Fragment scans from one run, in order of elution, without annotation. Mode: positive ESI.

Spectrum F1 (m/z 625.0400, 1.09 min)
      M/Z Abundance
  623.028       247
  622.026       999
  558.013        50
  541.000        26
  540.003       153
  477.986        65
  475.993        38
  457.982        20
  455.983        47
  415.968        25
  413.969        27
  393.967        41
  331.951        27

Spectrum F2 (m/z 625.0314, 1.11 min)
      M/Z Abundance
  623.026       285
  622.021       999
  558.019        45
  541.014        26
  540.008       160
  477.982        68
  475.993        39
  455.994        20
  415.977        23
  413.975        24
  393.968        33
  331.957        21

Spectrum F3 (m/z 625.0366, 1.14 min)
      M/Z Abundance
  623.032       256
  622.029       999
  558.014        44
  541.016        21
  540.007       137
  477.987        65
  475.999        30
  455.985        25
  415.968        33
  413.981        26
  393.970        29
  331.954        21

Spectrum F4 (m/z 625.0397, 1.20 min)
      M/Z Abundance
  623.034       260
  622.030       999
  558.017        49
  541.015        24
  540.008       123
  477.989        66
  476.000        30
  455.988        33
  415.971        28
  413.979        25
  393.972        32

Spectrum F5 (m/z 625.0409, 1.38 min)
      M/Z Abundance
  623.031       267
  622.029       999
  558.020        39
  541.008        29
  540.005       119
  477.987        55
  475.993        31
  455.987        23
  415.968        34
  393.967        27

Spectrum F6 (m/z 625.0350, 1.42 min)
      M/Z Abundance
  623.031       281
  622.029       999
  558.018        68
  541.011        30
  540.005       158
  477.989        63
  475.992        45
  455.984        33
  415.975        28
  413.978        34
  393.971        38
  351.959        28

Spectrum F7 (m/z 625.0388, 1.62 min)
      M/Z Abundance
  623.029       284
  622.027       999
  558.015        56
  541.004        21
  540.005       143
  477.989        63
  475.994        28
  455.973        27
  415.967        22
  413.977        25
  393.968        38

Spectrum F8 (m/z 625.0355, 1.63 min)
      M/Z Abundance
  623.030       280
  622.026       999
  558.015        54
  541.008        24
  540.008       135
  477.985        53
  475.992        34
  455.986        32
  415.969        29
  393.968        39
  353.955        21

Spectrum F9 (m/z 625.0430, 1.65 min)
      M/Z Abundance
  623.030       245
  622.028       999
  558.011        42
  541.008        39
  540.008       126
  477.989        55
  475.992        30
  455.982        41
  393.968        25
  351.957        24

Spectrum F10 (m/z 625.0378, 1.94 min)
      M/Z Abundance
  623.048       240
  622.991        74
  622.042       999
  558.025        36
  541.023        39
  540.019       173
  478.002        81
  476.003        43
  455.997        21
  415.977        21
  393.984        31

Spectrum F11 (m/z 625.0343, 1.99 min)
      M/Z Abundance
  623.031       257
  622.027       999
  558.016        41
  541.008        22
  540.003       137
  477.984        63
  475.995        29
  455.986        29
  415.972        20
  413.978        21
  393.970        32

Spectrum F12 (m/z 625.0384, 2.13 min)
      M/Z Abundance
  623.035       310
  622.030       999
  558.015        49
  541.005        37
  540.006       187
  478.996        26
  477.985        78
  475.990        49
  455.989        50
  415.971        41
  413.976        33
  393.964        33
  331.956        22

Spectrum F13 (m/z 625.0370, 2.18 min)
      M/Z Abundance
  623.032       294
  622.029       999
  558.018        55
  541.010        33
  540.007       151
  477.990        62
  475.995        42
  455.989        29
  415.973        29
  413.978        26
  393.969        36

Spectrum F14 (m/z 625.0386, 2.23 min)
      M/Z Abundance
  623.032       310
  622.030       999
  558.017        62
  541.006        38
  540.007       159
  477.989        80
  475.995        52
  455.986        41
  415.975        21
  413.977        26
  393.972        34
  351.960        32
  331.952        23

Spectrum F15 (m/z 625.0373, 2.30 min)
      M/Z Abundance
  623.034       258
  622.029       999
  558.016        48
  541.011        29
  540.008       157
  477.987        58
  475.994        32
  455.990        25
  415.970        21
  393.972        32

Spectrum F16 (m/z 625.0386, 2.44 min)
      M/Z Abundance
  623.036       290
  622.030       999
  558.019        61
  541.007        34
  540.007       156
  477.992        58
  455.983        20
  393.972        21

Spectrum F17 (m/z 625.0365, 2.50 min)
      M/Z Abundance
  623.032       254
  622.029       999
  558.017        50
  541.011        29
  540.007       149
  477.990        63
  475.992        36
  455.990        33
  415.974        20
  413.977        29
  393.971        31

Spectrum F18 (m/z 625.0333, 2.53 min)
      M/Z Abundance
  623.035       298
  622.030       999
  558.020        54
  541.011        41
  540.007       136
  477.990        68
  475.993        40
  455.988        31
  415.971        23
  413.980        28
  393.968        43
  331.953        23

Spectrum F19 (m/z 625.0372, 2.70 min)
      M/Z Abundance
  623.031       272
  622.029       999
  558.021        58
  541.011        25
  540.009       141
  477.992        66
  475.993        50
  455.986        37
  415.973        27
  393.973        43
  331.952        22

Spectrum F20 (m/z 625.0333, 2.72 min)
      M/Z Abundance
  623.033       293
  622.031       999
  558.019        48
  541.006        28
  540.007       159
  477.992        77
  475.997        40
  455.991        26
  415.976        23
  393.972        35
  351.961        20
  331.950        27

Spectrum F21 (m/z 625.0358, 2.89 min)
      M/Z Abundance
  623.031       297
  622.029       999
  558.013        58
  541.007        39
  540.005       152
  477.987        76
  475.993        50
  455.983        40
  415.972        26
  413.977        31
  393.970        47
  331.952        24

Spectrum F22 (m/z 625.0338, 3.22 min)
      M/Z Abundance
  623.028       310
  622.025       999
  558.016        44
  541.012        23
  540.004       161
  477.988        71
  475.989        36
  455.985        37
  415.968        23
  413.979        28
  393.968        49
  331.950        25

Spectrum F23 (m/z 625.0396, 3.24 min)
      M/Z Abundance
  623.033       268
  622.031       999
  558.020        36
  541.006        27
  540.008       145
  477.992        52
  475.998        33
  455.991        31
  415.972        28
  413.975        22
  393.969        37

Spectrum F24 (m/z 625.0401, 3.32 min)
      M/Z Abundance
  623.033       261
  622.027       999
  558.017        52
  541.010        36
  540.005       152
  477.988        56
  475.996        54
  455.990        36
  415.973        24
  413.978        27
  393.971        38
  351.956        22

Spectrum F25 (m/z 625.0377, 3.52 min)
      M/Z Abundance
  623.032       352
  622.030       999
  558.014        54
  541.009        28
  540.008       171
  477.990        78
  475.992        51
  457.991        23
  455.986        33
  415.974        21
  413.976        24
  393.970        41
  331.954        24

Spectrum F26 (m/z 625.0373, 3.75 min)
      M/Z Abundance
  623.031       249
  622.029       999
  558.015        47
  541.010        34
  540.003       136
  477.989        71
  475.995        24
  455.985        26
  415.971        25
  413.976        21
  393.971        30
  331.955        28

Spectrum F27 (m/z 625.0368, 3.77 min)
      M/Z Abundance
  623.032       282
  622.029       999
  558.014        48
  541.012        28
  540.007       148
  477.987        62
  475.991        54
  455.982        25
  415.975        26
  413.974        22
  393.970        41

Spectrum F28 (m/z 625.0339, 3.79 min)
      M/Z Abundance
  623.030       276
  622.027       999
  558.016        56
  541.010        25
  540.005       116
  477.991        73
  475.992        26
  455.984        24
  413.978        24
  393.970        44

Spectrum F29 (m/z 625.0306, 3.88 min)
      M/Z Abundance
  623.031       316
  622.028       999
  558.017        45
  541.008        23
  540.007       137
  477.989        63
  475.993        45
  455.988        27
  415.970        23
  413.974        22
  393.968        28

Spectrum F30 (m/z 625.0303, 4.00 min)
      M/Z Abundance
  623.033       280
  622.029       999
  558.017        45
  541.007        23
  540.006       152
  477.987        66
  475.994        44
  455.990        32
  415.977        21
  393.975        32

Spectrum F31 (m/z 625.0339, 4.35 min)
      M/Z Abundance
  623.032       281
  622.029       999
  558.018        58
  541.005        33
  540.006       158
  477.989        58
  475.996        29
  455.988        31
  415.974        24
  413.979        24
  393.971        27
  331.954        25

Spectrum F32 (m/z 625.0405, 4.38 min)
      M/Z Abundance
  623.032       273
  622.029       999
  558.018        61
  541.009        27
  540.005       149
  477.989        55
  475.996        28
  455.987        20
  415.971        20
  413.976        20
  393.970        36
  331.954        31

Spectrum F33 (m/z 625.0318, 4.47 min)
      M/Z Abundance
  623.032       272
  622.030       999
  558.022        59
  541.008        44
  540.009       165
  477.991        59
  475.997        40
  455.990        33
  415.975        28
  413.982        22
  393.970        43
  331.954        27

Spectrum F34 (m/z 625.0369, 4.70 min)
      M/Z Abundance
  623.031       272
  622.029       999
  558.017        48
  541.010        21
  540.008       155
  477.988        66
  475.988        29
  415.973        23
  413.976        33
  393.972        37

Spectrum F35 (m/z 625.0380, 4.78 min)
      M/Z Abundance
  623.033       253
  622.029       999
  558.019        61
  541.011        37
  540.005       158
  477.989        65
  475.992        37
  455.986        43
  415.973        27
  413.976        25
  393.969        48

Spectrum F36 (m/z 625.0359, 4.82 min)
      M/Z Abundance
  623.032       292
  622.029       999
  558.016        51
  541.010        26
  540.007       135
  477.986        57
  475.991        33
  455.988        29
  415.972        22
  413.977        24
  393.968        45

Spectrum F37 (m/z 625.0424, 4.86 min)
      M/Z Abundance
  623.030       249
  622.030       999
  558.023        32
  541.013        34
  540.008       132
  477.989        55
  475.998        34
  455.988        31
  393.971        23

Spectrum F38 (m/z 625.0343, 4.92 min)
      M/Z Abundance
  623.033       276
  622.030       999
  558.014        41
  541.014        33
  540.007       144
  477.990        77
  475.989        23
  455.985        38
  415.972        28
  413.976        27
  393.964        33

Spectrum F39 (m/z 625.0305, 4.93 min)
      M/Z Abundance
  623.032       296
  622.031       999
  558.011        37
  541.010        27
  540.007       113
  477.987        60
  475.997        28
  455.988        32
  415.972        25
  413.977        27
  393.971        46

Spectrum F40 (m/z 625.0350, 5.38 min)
      M/Z Abundance
  623.031       268
  622.029       999
  558.017        46
  541.012        24
  540.006       141
  477.992        53
  475.995        30
  455.993        20
  415.971        26
  393.969        30

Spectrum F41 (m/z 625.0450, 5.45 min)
      M/Z Abundance
  623.034       314
  622.030       999
  558.019        53
  541.001        35
  540.006       152
  477.992        59
  475.994        42
  455.994        37
  415.973        22
  413.979        31
  393.973        32

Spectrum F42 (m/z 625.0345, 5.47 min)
      M/Z Abundance
  623.030       279
  622.028       999
  558.013        50
  541.010        33
  540.006       114
  477.987        66
  475.997        41
  455.991        24
  413.975        33
  393.968        33
  331.951        25

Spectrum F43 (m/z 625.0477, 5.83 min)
      M/Z Abundance
  623.036       292
  622.032       999
  621.920        25
  558.021        62
  541.011        26
  540.005       163
  477.993        80
  475.999        33
  455.985        34
  415.979        35
  413.972        20
  393.972        56

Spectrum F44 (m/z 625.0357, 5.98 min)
      M/Z Abundance
  623.031       314
  622.029       999
  558.016        48
  541.010        36
  540.004       154
  477.986        56
  475.992        39
  455.987        45
  413.978        23
  393.970        35
  331.953        22

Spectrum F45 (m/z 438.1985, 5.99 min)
      M/Z Abundance
  438.202       999
  413.122       236
  348.662       301
  303.116       572
  274.997       267

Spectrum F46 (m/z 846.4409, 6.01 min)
      M/Z Abundance
  437.194       112
  417.217        24
  416.219       212
  415.212       999
  397.198        26
  295.116        22
  282.137        40
  281.139       257
  263.128        23
  223.137        29
  184.073        24
  151.075        29
  147.064        67
  136.084        73
  135.079       355
  135.055        23
  133.062        47
  129.051        25
  120.084        65
  119.085       907
  107.082        23
   87.040        37

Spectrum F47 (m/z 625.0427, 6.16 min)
      M/Z Abundance
  623.032       252
  622.029       999
  558.016        44
  541.006        44
  540.008       169
  477.987        60
  475.988        30
  457.983        21
  455.987        34
  413.974        27
  393.969        35
  351.962        26
  331.952        25

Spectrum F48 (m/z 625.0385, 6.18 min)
      M/Z Abundance
  623.031       310
  622.027       999
  558.011        35
  541.004        29
  540.007       139
  477.988        80
  475.998        33
  455.987        29
  415.972        24
  413.973        48
  393.967        28
  289.947        20

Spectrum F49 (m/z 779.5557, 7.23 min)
      M/Z Abundance
  723.492        85
  722.475        50
  639.453        62
  636.538        53
  620.391        53
  339.280        59
  265.049        53
  184.071       999
  146.976        53
  133.052        49

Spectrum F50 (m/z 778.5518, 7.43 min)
      M/Z Abundance
  723.494        51
  599.498        63
  597.487        79
  530.284        36
  479.335        47
  478.344        45
  359.262        60
  346.991        35
  294.320        39
  185.070        36
  184.073       999
  146.982       197
  124.980        39
  107.086        36
   86.091        38

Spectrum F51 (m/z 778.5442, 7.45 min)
      M/Z Abundance
  723.492        43
  721.470        41
  615.152        31
  600.535        31
  599.527        39
  478.328        43
  478.273        60
  467.269        34
  184.074       999
  164.003        40
  146.980       181
  104.106        42
   86.093        55

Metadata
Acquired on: maXis
Study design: Blood samples from antibiotic-treated mice were profiled by mass spectrometry.
Run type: blank
Method: maXis qTOF
Data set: Antibiotic Mice blood 2.11.19
MassIVE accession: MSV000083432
